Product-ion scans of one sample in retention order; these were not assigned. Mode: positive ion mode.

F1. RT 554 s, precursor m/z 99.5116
peaks = [(79.998, 22), (88.004, 74), (89.001, 12), (94.944, 10), (97.009, 100), (97.997, 10), (98.010, 16)]

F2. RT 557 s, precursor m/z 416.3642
peaks = [(91.053, 2), (95.086, 3), (123.079, 5), (136.085, 2), (138.068, 2), (150.067, 9), (151.075, 100), (152.079, 13), (164.083, 3), (165.094, 4), (177.092, 11), (179.105, 3), (191.105, 9), (192.119, 2), (207.103, 2), (414.326, 2), (416.364, 70)]

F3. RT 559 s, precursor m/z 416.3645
peaks = [(122.072, 3), (123.080, 6), (137.060, 3), (150.068, 10), (151.075, 87), (152.080, 11), (165.088, 2), (177.091, 8), (191.106, 17), (205.122, 5), (416.365, 100)]

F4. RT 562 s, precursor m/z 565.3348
peaks = [(95.084, 4), (97.067, 3), (152.048, 3), (153.129, 4), (156.098, 3), (176.081, 3), (216.062, 3), (247.060, 3), (255.125, 3), (264.279, 7), (265.268, 4), (281.291, 7), (282.275, 10), (299.308, 6), (309.324, 8), (310.144, 3), (310.310, 15), (311.315, 7), (313.270, 5), (317.839, 4), (395.170, 5), (432.375, 3), (453.221, 5), (501.983, 3), (519.555, 3), (557.407, 3), (563.345, 4), (565.335, 100)]

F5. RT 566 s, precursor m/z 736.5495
peaks = [(87.043, 11), (99.028, 10), (99.039, 8), (115.081, 11), (117.087, 8), (123.116, 8), (147.116, 10), (163.072, 11), (167.066, 8), (211.115, 9), (225.936, 11), (227.205, 21), (248.990, 12), (249.132, 9), (251.087, 8), (255.126, 12), (267.002, 8), (297.259, 8), (305.045, 8), (321.165, 9), (326.282, 8), (339.357, 10), (376.236, 9), (423.275, 9), (482.381, 8), (718.473, 8), (733.518, 8), (736.543, 100)]

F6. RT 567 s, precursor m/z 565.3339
peaks = [(81.069, 3), (91.052, 4), (114.093, 3), (121.099, 5), (123.039, 5), (135.117, 3), (187.110, 4), (199.026, 3), (209.078, 4), (212.004, 3), (232.105, 3), (252.263, 3), (253.913, 4), (264.269, 23), (265.146, 3), (265.277, 7), (282.281, 6), (310.307, 8), (327.346, 8), (339.176, 3), (365.138, 3), (467.156, 3), (521.272, 4), (527.504, 3), (529.520, 3), (544.513, 6), (549.973, 3), (565.334, 100)]

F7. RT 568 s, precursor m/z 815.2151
peaks = [(87.045, 10), (149.043, 19), (167.054, 24), (207.032, 6), (225.043, 19), (227.042, 8), (239.095, 60), (264.270, 8), (267.000, 8), (268.981, 9), (281.050, 11), (283.040, 15), (285.010, 25), (299.062, 67), (300.063, 7), (301.065, 8), (326.968, 10), (345.986, 8), (355.068, 100), (356.068, 22), (357.067, 7), (358.066, 7), (359.033, 26), (373.077, 9), (415.036, 16), (429.091, 12), (430.095, 8), (813.668, 7)]

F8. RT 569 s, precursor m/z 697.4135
peaks = [(84.043, 5), (115.077, 5), (119.086, 5), (130.087, 5), (133.103, 5), (145.103, 12), (167.157, 5), (176.989, 4), (189.169, 5), (191.150, 5), (212.035, 5), (215.168, 6), (251.050, 4), (276.194, 5), (297.252, 4), (339.282, 7), (340.269, 10), (357.157, 6), (359.247, 5), (365.298, 5), (377.021, 5), (414.303, 21), (415.305, 11), (415.344, 5), (448.073, 5), (693.473, 8), (694.938, 6), (697.415, 100)]

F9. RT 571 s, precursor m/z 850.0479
peaks = [(149.944, 3), (155.983, 3), (167.936, 3), (175.131, 3), (185.950, 3), (212.911, 6), (227.924, 6), (228.909, 4), (233.172, 3), (234.963, 3), (245.938, 14), (246.923, 4), (248.918, 5), (298.923, 3), (317.941, 4), (319.929, 4), (339.944, 3), (431.948, 4), (543.961, 6), (563.965, 8), (583.967, 3), (655.970, 6), (675.979, 15), (676.995, 4), (693.980, 4), (808.000, 100), (809.005, 12), (850.036, 8)]

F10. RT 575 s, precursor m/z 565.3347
peaks = [(85.101, 3), (93.068, 3), (99.043, 3), (113.062, 3), (139.037, 3), (140.085, 3), (161.131, 3), (172.036, 4), (174.114, 4), (181.088, 3), (217.196, 4), (223.106, 3), (225.185, 3), (228.043, 3), (247.133, 3), (271.144, 4), (279.163, 3), (280.252, 3), (282.271, 3), (299.309, 8), (301.132, 3), (310.309, 11), (311.309, 3), (327.342, 5), (351.184, 3), (400.993, 3), (552.538, 3), (565.335, 100)]

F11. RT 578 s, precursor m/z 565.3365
peaks = [(85.100, 6), (105.035, 3), (109.101, 3), (113.057, 3), (126.029, 5), (135.102, 3), (139.034, 3), (153.020, 3), (159.965, 4), (170.054, 3), (177.125, 3), (184.078, 3), (192.084, 3), (215.153, 5), (225.067, 4), (250.245, 3), (266.239, 4), (282.277, 11), (283.269, 3), (309.316, 5), (310.312, 16), (327.340, 7), (331.852, 3), (519.332, 8), (546.530, 5), (551.221, 3), (562.414, 3), (565.336, 100)]

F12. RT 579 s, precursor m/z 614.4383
peaks = [(81.030, 58), (81.068, 9), (87.043, 66), (99.080, 40), (108.086, 100), (115.075, 24), (117.090, 59), (127.085, 8), (137.105, 28), (157.120, 30), (166.128, 40), (175.131, 36), (176.137, 10), (177.123, 11), (186.125, 13), (195.151, 12), (206.139, 12), (215.143, 11), (215.158, 12), (224.176, 12), (233.174, 25), (235.164, 9), (367.258, 8), (429.281, 10), (447.292, 20), (505.347, 24), (563.375, 11), (611.369, 10)]

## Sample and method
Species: Homo sapiens
Instrument: maXis
Extract: ethanol extraction
Recent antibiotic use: <6 months
Material: stool
Dataset: CMI - UVA Fecal Metabolomics 10.11.2018
